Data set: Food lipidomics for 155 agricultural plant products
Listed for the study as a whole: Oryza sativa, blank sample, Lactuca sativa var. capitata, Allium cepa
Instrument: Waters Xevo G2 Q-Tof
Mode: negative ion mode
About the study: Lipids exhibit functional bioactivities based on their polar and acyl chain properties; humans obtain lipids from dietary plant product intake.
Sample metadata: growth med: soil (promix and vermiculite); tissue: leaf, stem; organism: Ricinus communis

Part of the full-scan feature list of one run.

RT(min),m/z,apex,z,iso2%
5.75,1050.5553,4.0e2,-,-
5.75,673.4680,3.5e2,-,-
5.75,936.6994,3.0e2,-,-
5.75,974.6500,2.7e2,-,-
5.76,322.7158,4.2e2,-,-
5.76,956.7290,3.6e2,-,-
5.76,996.5803,2.2e2,-,-
5.79,817.6693,8.0e2,-,-
5.79,797.6026,6.9e2,-,-
5.79,137.0143,1.9e2,-,-
5.79,1073.7371,5.2e2,-,-
5.79,819.6611,3.6e2,-,-
5.79,803.5674,2.6e2,-,-
5.79,982.7300,2.4e2,-,-
5.81,693.4557,5.0e2,-,-
5.81,670.4589,3.0e2,-,-
5.81,144.8855,2.9e2,-,-
5.81,828.6929,2.6e2,-,-
5.82,705.4510,8.4e2,-,-
5.82,870.6238,6.8e2,-,-
5.82,827.7019,6.0e2,-,-
5.82,320.7225,3.6e2,-,-
5.83,814.6391,6.7e2,-,-
5.83,872.6298,6.2e2,1,-
5.83,699.5155,3.9e2,-,-
5.83,197.8079,3.8e2,-,-
5.83,123.0598,3.2e2,-,-
5.84,495.4811,7.8e2,1,-
5.84,557.4568,6.2e2,-,-
5.85,673.4836,4.8e2,-,-
5.85,694.4525,4.7e2,-,-
5.85,127.0481,3.1e2,-,-
5.87,672.4723,4.9e2,-,-
5.90,142.8826,5.0e2,-,-
5.90,766.6735,4.1e2,-,-
5.90,918.7266,2.8e2,-,-
5.91,669.4582,7.1e2,-,-
5.91,952.7308,4.7e2,-,-
5.91,817.6556,4.4e2,-,-
5.91,939.5427,3.3e2,-,-
5.92,779.6587,4.5e2,-,-
5.92,748.6549,4.5e2,-,-
5.92,702.6030,3.8e2,-,-
5.92,772.6572,3.4e2,-,-
5.92,966.6949,5.9e2,-,-
5.92,827.6777,4.0e2,-,-
5.92,144.8796,3.7e2,-,-
5.92,804.5752,3.6e2,-,-
5.92,847.6236,3.2e2,-,-
5.93,951.6854,7.6e2,-,-
5.93,825.6107,5.1e2,-,-
5.93,827.6931,5.0e2,-,-
5.93,870.6066,4.8e2,-,-
5.93,902.6690,4.8e2,-,-
5.93,800.5431,4.5e2,-,-
5.93,672.4609,4.3e2,-,-
5.93,485.2874,2.4e2,-,-
5.93,773.6700,3.6e2,-,-
5.94,1012.6807,8.6e2,-,-
5.94,762.5974,7.3e2,-,-
5.94,669.4502,6.8e2,-,-
5.94,993.7376,3.1e2,-,-
5.94,696.4592,2.4e2,-,-
5.95,779.6000,7.7e2,-,-
5.95,782.6209,6.5e2,-,-
5.95,830.6076,4.3e2,-,-
5.95,320.7147,4.0e2,-,-
5.95,322.7169,3.2e2,-,-
5.95,142.8797,2.7e2,-,-
5.96,1028.7609,7.4e2,1,-
5.96,789.6590,4.8e2,-,-
5.96,1027.7517,4.6e2,-,-
5.96,121.0414,3.3e2,-,-
5.97,673.4842,7.6e2,-,-
5.97,695.4708,7.3e2,-,-
5.97,697.4898,7.1e2,-,-
5.97,733.6144,5.4e2,-,-
5.97,134.8972,3.0e2,-,-
5.97,823.6252,2.2e2,-,-
5.98,199.8062,3.4e2,-,-
5.98,521.4967,2.9e2,-,-
5.99,299.2017,4.9e2,-,-
5.99,324.7147,2.4e2,-,-
6.00,195.8105,4.9e2,-,-
6.00,947.7247,4.3e2,1,-
6.00,767.6353,3.9e2,-,-
6.01,922.7006,6.8e2,-,-
6.01,696.4681,4.3e2,-,-
6.01,831.6082,3.1e2,-,-
6.02,938.5510,6.8e2,-,-
6.02,1055.7709,3.6e2,-,-
6.02,221.8409,3.1e2,-,-
6.03,697.4784,7.3e2,-,-
6.03,763.6151,5.4e2,-,-
6.03,924.6045,4.0e2,-,-
6.04,514.4986,5.1e2,-,-
6.04,842.6500,3.8e2,-,-
6.04,1578.0819,1.9e2,-,-
6.05,495.4792,4.8e2,-,-
6.07,622.4695,8.4e2,-,-
6.07,517.4618,8.3e2,-,-
6.07,197.8076,6.2e2,-,-
6.07,643.5045,3.2e2,-,-
6.07,627.4667,3.0e2,-,-
6.07,699.5016,3.0e2,-,-
6.07,899.6542,2.9e2,-,-
6.07,299.1964,2.6e2,-,-
6.07,322.7131,2.2e2,-,-
6.11,937.5406,8.0e2,1,-
6.11,1071.7397,6.1e2,-,-
6.11,670.4550,4.9e2,-,-
6.11,1073.7164,3.2e2,-,-
6.12,937.5556,8.7e2,-,-
6.12,704.6158,8.2e2,-,-
6.12,666.6423,5.6e2,-,-
6.12,751.6742,3.4e2,-,-
6.12,142.8772,2.2e2,-,-
6.14,255.8269,2.6e2,-,-
6.14,694.4642,2.3e2,-,-
6.16,1057.7643,6.3e2,-,-
6.16,883.6565,5.5e2,-,-
6.16,142.8823,3.7e2,-,-
6.17,884.6738,8.3e2,-,-
6.17,741.6385,6.8e2,-,-
6.17,898.6761,4.3e2,-,-
6.17,195.8090,4.2e2,-,-
6.17,159.9761,2.9e2,-,-
6.18,1047.7261,6.8e2,-,-
6.18,672.4776,5.0e2,-,-
6.19,868.6300,8.5e2,-,-
6.19,714.6137,6.9e2,-,-
6.19,874.6724,4.5e2,-,-
6.19,828.5711,3.7e2,-,-
6.19,873.6559,3.4e2,-,-
6.19,762.5961,2.9e2,-,-
6.19,800.5565,2.7e2,-,-
6.20,299.2031,8.7e2,-,-
6.20,912.7127,4.2e2,-,-
6.20,806.6238,3.1e2,-,-
6.21,1350.9590,4.0e2,-,-
6.22,747.6273,4.8e2,-,-
6.22,802.5665,3.9e2,-,-
6.22,136.0509,3.4e2,-,-
6.23,748.6204,8.5e2,-,-
6.23,934.7179,7.6e2,-,-
6.23,693.4592,4.4e2,-,-
6.24,1029.7686,5.7e2,1,-
6.24,1349.9120,5.3e2,-,-
6.24,843.6841,3.6e2,-,-
6.24,696.4635,3.3e2,-,-
6.24,903.6758,2.8e2,1,-
6.24,1041.8187,2.0e2,-,-
6.24,961.7138,8.0e2,-,-
6.24,935.7205,7.8e2,-,-
6.24,946.7460,4.2e2,-,-
6.24,785.5971,4.2e2,-,-
6.24,121.0373,2.8e2,-,-
6.25,877.6696,7.2e2,-,-
6.25,221.8432,2.0e2,-,-
6.25,144.8809,4.4e2,-,-
6.25,936.7060,4.4e2,-,-
6.26,962.7344,4.2e2,-,-
6.26,996.7187,2.0e2,-,-
6.26,693.4462,6.0e2,1,-
6.26,1463.8950,4.5e2,-,-
6.26,1101.7853,3.0e2,-,-
6.26,219.8456,3.0e2,-,-
6.27,853.6458,8.6e2,1,-
6.27,1031.7642,4.1e2,-,-
6.27,938.6166,2.9e2,-,-
6.27,1444.9281,3.7e2,-,-
6.27,800.5390,2.2e2,-,-
6.28,697.4783,8.2e2,-,-
6.28,903.6645,6.6e2,-,-
6.29,669.4556,7.8e2,-,-
6.29,898.6342,3.6e2,-,-
6.30,197.8066,7.8e2,-,-
6.30,876.6528,5.6e2,-,-
6.31,673.4823,4.8e2,-,-
6.31,615.2939,3.6e2,-,-
6.32,902.6718,5.7e2,-,-
6.32,1050.7259,3.7e2,-,-
6.32,487.4230,3.5e2,-,-
6.32,729.4307,2.0e2,-,-
6.33,614.2945,5.5e2,-,-
6.33,700.5023,2.5e2,-,-
6.33,123.0559,2.0e2,-,-
6.33,318.7200,4.5e2,-,-
6.34,1443.9194,5.2e2,-,-
6.34,1074.7431,4.8e2,-,-
6.35,828.6491,8.3e2,1,-
6.35,199.8044,5.9e2,-,-
6.35,142.8824,4.4e2,-,-
6.35,586.4805,3.8e2,-,-
6.35,728.6616,3.3e2,-,-
6.35,159.9760,2.8e2,-,-
6.36,693.4501,5.8e2,-,-
6.36,826.6463,3.1e2,-,-
6.36,733.4632,2.9e2,-,-
6.36,694.4637,2.2e2,-,-
6.37,575.5016,7.1e2,-,-
6.37,322.7159,6.2e2,-,-
6.37,824.6705,2.6e2,-,-
6.38,872.6528,3.2e2,-,-
6.38,162.8417,2.4e2,-,-
6.39,320.7165,3.9e2,-,-
6.39,885.6968,3.4e2,-,-
6.39,134.8927,2.0e2,-,-
6.40,195.8113,8.4e2,-,-
6.40,1085.7772,6.4e2,1,-
6.40,559.4766,4.6e2,-,-
6.40,101.9354,4.4e2,-,-
6.40,874.6862,3.9e2,-,-
6.40,134.8968,2.7e2,-,-
6.40,770.6907,2.5e2,-,-
6.40,122.0378,2.4e2,-,-
6.40,717.6432,8.7e2,-,-
6.40,1074.7596,6.3e2,-,-
6.40,144.8799,5.1e2,-,-
6.40,873.6787,3.9e2,-,-
6.40,1075.7373,3.8e2,-,-
6.40,119.0214,2.5e2,-,-
6.41,749.6523,4.9e2,-,-
6.41,939.5374,4.7e2,-,-
6.41,585.4859,4.1e2,-,-
6.41,136.0524,2.7e2,-,-
6.41,765.6207,3.1e2,-,-
6.42,873.6938,7.2e2,-,-
6.42,774.6715,6.5e2,-,-
6.42,1100.7583,6.5e2,-,-
6.42,696.4665,6.2e2,-,-
6.42,853.6409,2.7e2,-,-
6.42,299.2029,8.6e2,-,-
6.42,786.6793,3.6e2,-,-
6.42,123.0588,3.5e2,-,-
6.42,697.4769,7.2e2,-,-
6.42,926.7190,4.6e2,-,-
6.43,768.6773,8.6e2,-,-
6.43,951.4899,4.0e2,-,-
6.43,134.0331,2.0e2,-,-
6.43,109.0399,7.7e2,-,-
6.43,1073.7428,7.4e2,-,-
6.43,842.6482,3.6e2,-,-
6.44,672.4689,6.2e2,-,-
6.44,869.5780,3.5e2,-,-
6.44,853.6538,2.6e2,-,-
6.45,760.6374,3.5e2,-,-
6.45,670.4574,2.8e2,-,-
6.45,1086.7760,2.7e2,-,-
6.45,698.4879,2.6e2,-,-
6.45,769.4186,2.3e2,-,-
6.45,699.4968,6.1e2,-,-
6.45,142.8815,3.3e2,-,-
6.45,148.0488,3.2e2,-,-
6.45,734.4536,3.0e2,-,-
6.45,802.5653,5.4e2,-,-
6.45,938.5348,4.3e2,-,-
6.46,768.6687,3.9e2,-,-
6.46,1007.7657,2.8e2,-,-
6.46,1086.8174,2.5e2,-,-
6.46,139.0082,2.3e2,-,-
6.46,695.4645,8.8e2,-,-
6.46,559.4675,3.3e2,-,-
6.47,144.8840,3.8e2,-,-
6.47,320.7099,3.7e2,-,-
6.47,762.5932,3.2e2,-,-
6.47,841.6590,2.5e2,-,-
6.48,199.8026,3.1e2,-,-
6.48,764.5968,4.1e2,-,-
6.48,1441.9005,3.3e2,-,-
6.48,870.5694,2.4e2,-,-
6.49,699.4959,4.9e2,-,-
6.49,866.6647,3.4e2,-,-
6.49,696.4803,3.1e2,-,-
6.49,691.4268,2.8e2,-,-
6.49,758.4617,2.2e2,-,-
6.49,1442.9072,3.0e2,-,-
6.49,106.0387,2.8e2,-,-
6.49,110.0403,2.6e2,-,-
6.50,694.4421,3.5e2,-,-
6.50,698.4793,7.6e2,-,-
6.50,672.4734,5.2e2,-,-
6.50,670.4493,2.9e2,-,-
6.51,939.5356,3.7e2,-,-
6.51,1032.7969,3.4e2,-,-
6.51,162.8438,2.9e2,-,-
6.51,123.0549,3.2e2,-,-
6.51,696.4725,3.0e2,-,-
6.51,107.0265,2.1e2,-,-
6.51,669.4549,6.8e2,-,-
6.51,1465.9101,6.2e2,1,-
6.51,699.5049,4.2e2,-,-
6.51,121.0377,3.6e2,-,-
6.51,1541.8693,2.5e2,-,-
6.52,917.6558,6.8e2,-,-
6.52,144.8808,3.2e2,-,-
6.52,299.1980,6.6e2,-,-
6.52,136.0535,3.5e2,-,-
6.52,1541.9050,3.1e2,-,-
6.52,734.4663,3.0e2,-,-
6.52,852.6567,2.7e2,-,-
6.53,886.6840,6.6e2,1,-
6.53,693.4488,4.9e2,-,-
6.53,134.8957,3.8e2,-,-
6.53,802.5628,2.6e2,-,-
6.53,1563.8829,4.6e2,-,-
6.53,101.9329,4.0e2,-,-
6.54,160.8444,4.2e2,-,-
6.54,322.7160,3.8e2,-,-
6.54,875.6552,3.2e2,1,-
6.54,912.6412,3.0e2,-,-
6.55,697.4744,5.2e2,-,-
6.55,1031.7667,3.4e2,-,-
6.55,799.5857,2.9e2,-,-
6.55,146.0342,2.2e2,-,-
6.55,763.6053,7.0e2,-,-
6.55,144.8838,4.7e2,-,-
6.55,187.9423,3.7e2,-,-
6.55,1368.9253,2.6e2,-,-
6.56,954.5777,4.5e2,-,-
6.56,106.0409,2.9e2,-,-
6.56,1060.7614,5.3e2,-,-
6.56,927.7013,3.4e2,-,-
6.56,589.5048,2.9e2,-,-
6.56,734.4583,2.8e2,-,-
6.56,324.7155,2.3e2,-,-
6.56,899.6990,2.6e2,-,-
6.56,828.5716,2.2e2,-,-
6.57,134.8961,3.2e2,-,-
6.57,869.5549,2.7e2,-,-
6.57,842.6669,2.5e2,-,-
6.57,1370.9388,2.0e2,-,-
6.57,1379.9623,6.8e2,-,-
6.57,199.8072,4.8e2,-,-
6.57,299.2027,4.8e2,-,-
6.57,319.2260,2.7e2,-,-
6.58,801.5931,2.2e2,-,-
6.59,700.4999,2.7e2,-,-
6.59,691.4395,2.6e2,-,-
6.59,134.0346,2.4e2,-,-
6.60,1367.9382,8.1e2,1,-
6.60,770.6895,5.2e2,-,-
6.60,937.5404,4.7e2,-,-
6.60,731.6572,3.7e2,-,-
6.60,485.2863,2.6e2,-,-
6.60,650.5056,2.0e2,-,-
6.60,758.6666,8.8e2,-,-
6.60,757.6657,8.8e2,-,-
6.61,1331.9522,6.1e2,1,-
6.61,760.6573,4.2e2,-,-
6.61,747.4995,3.8e2,-,-
6.61,877.6741,3.4e2,-,-
6.62,730.6429,6.6e2,-,-
6.62,144.8779,4.1e2,-,-
6.62,884.6738,2.3e2,-,-
6.63,792.6404,3.1e2,-,-
6.63,1059.7824,8.8e2,1,-
6.63,758.6801,5.3e2,-,-
6.63,842.6507,3.3e2,-,-
6.63,133.0403,2.9e2,-,-
6.63,766.6195,2.0e2,-,-
6.64,144.8818,5.2e2,-,-
6.64,742.6808,3.8e2,-,-
6.64,626.3069,2.3e2,-,-
6.64,878.6709,6.3e2,1,-
6.64,938.5330,5.1e2,-,-
6.64,673.4842,4.6e2,-,-
6.64,699.4995,4.5e2,-,-
6.64,106.0406,1.9e2,-,-
6.64,299.1968,3.9e2,-,-
6.64,1049.7398,2.5e2,-,-
6.65,672.4655,4.7e2,-,-
6.65,322.7181,4.1e2,-,-
6.65,763.5972,3.8e2,-,-
6.65,904.6838,3.1e2,-,-
6.65,760.6652,2.4e2,-,-
6.66,693.4514,4.8e2,-,-
6.66,696.4702,4.7e2,-,-
6.66,752.6775,4.8e2,1,-
6.66,937.5254,4.0e2,-,-
6.66,199.8050,3.3e2,-,-
6.67,889.7109,8.0e2,-,-
6.67,672.4722,7.0e2,-,-
6.67,782.7039,3.3e2,-,-
6.68,139.0069,2.0e2,-,-
6.68,669.4504,7.8e2,-,-
6.68,800.6785,1.9e2,-,-
6.69,142.8813,4.4e2,-,-
6.69,880.6717,4.4e2,-,-
6.69,1086.7929,6.5e2,-,-
6.69,123.0552,4.9e2,-,-
6.69,938.5421,2.8e2,-,-
6.69,741.6733,2.0e2,-,-
6.69,1420.9467,3.4e2,-,-
6.69,134.0366,2.0e2,-,-
6.70,1085.7907,5.9e2,-,-
6.70,1467.9272,3.8e2,-,-
6.70,699.4866,3.4e2,-,-
6.70,696.4596,2.9e2,-,-
6.71,952.5221,4.4e2,-,-
